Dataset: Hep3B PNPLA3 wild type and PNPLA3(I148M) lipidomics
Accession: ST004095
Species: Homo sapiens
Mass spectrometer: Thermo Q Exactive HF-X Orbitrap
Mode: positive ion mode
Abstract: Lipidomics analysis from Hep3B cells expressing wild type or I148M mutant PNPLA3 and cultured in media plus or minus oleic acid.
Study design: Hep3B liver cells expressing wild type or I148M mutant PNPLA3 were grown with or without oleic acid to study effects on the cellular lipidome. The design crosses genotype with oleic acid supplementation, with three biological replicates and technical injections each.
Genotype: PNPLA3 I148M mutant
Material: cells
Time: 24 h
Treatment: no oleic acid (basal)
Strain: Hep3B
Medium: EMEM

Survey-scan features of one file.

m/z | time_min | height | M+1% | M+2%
261.131 | 0.87 | 3.6e6 | 11 | -
226.951 | 0.87 | 1.9e6 | - | -
305.157 | 0.87 | 7.0e5 | 12 | -
430.914 | 0.87 | 4.9e5 | - | -
453.343 | 0.89 | 2.0e6 | 25 | -
475.325 | 0.89 | 1.8e6 | 30 | -
414.336 | 0.89 | 1.8e6 | 31 | -
239.149 | 0.89 | 1.6e6 | - | -
256.175 | 0.89 | 8.9e5 | - | -
231.120 | 0.89 | 4.9e5 | - | -
213.110 | 0.90 | 8.0e5 | - | -
201.110 | 0.90 | 6.3e5 | - | -
215.125 | 0.92 | 5.0e6 | 10 | -
401.327 | 0.93 | 1.3e6 | 45 | -
271.151 | 0.93 | 7.4e5 | - | -
284.118 | 0.93 | 6.1e5 | 17 | -
212.149 | 0.93 | 5.4e5 | - | -
243.120 | 0.93 | 5.1e5 | - | -
241.104 | 0.93 | 4.7e5 | - | -
273.167 | 0.95 | 6.0e6 | 12 | -
398.341 | 0.95 | 5.5e6 | 31 | 5
257.136 | 0.95 | 3.3e6 | 12 | -
233.078 | 0.95 | 1.3e6 | 12 | -
400.319 | 0.95 | 7.9e5 | 45 | -
448.233 | 0.95 | 7.8e5 | 27 | -
267.157 | 0.95 | 7.6e5 | 18 | -
431.206 | 0.95 | 6.8e5 | 31 | -
790.588 | 0.95 | 6.3e5 | - | -
431.095 | 0.95 | 5.2e5 | 23 | -
299.110 | 0.97 | 3.6e6 | 13 | -
229.141 | 0.97 | 2.3e6 | 11 | -
225.139 | 0.97 | 1.9e6 | 16 | -
251.185 | 0.97 | 1.5e6 | 15 | -
331.208 | 0.97 | 1.0e6 | - | -
315.178 | 0.97 | 7.9e5 | 16 | 16
309.167 | 0.97 | 5.3e5 | - | -
269.136 | 0.97 | 4.9e5 | - | -
207.159 | 0.98 | 1.3e6 | 14 | -
439.353 | 0.98 | 1.2e6 | 29 | -
224.186 | 0.98 | 8.1e5 | - | -
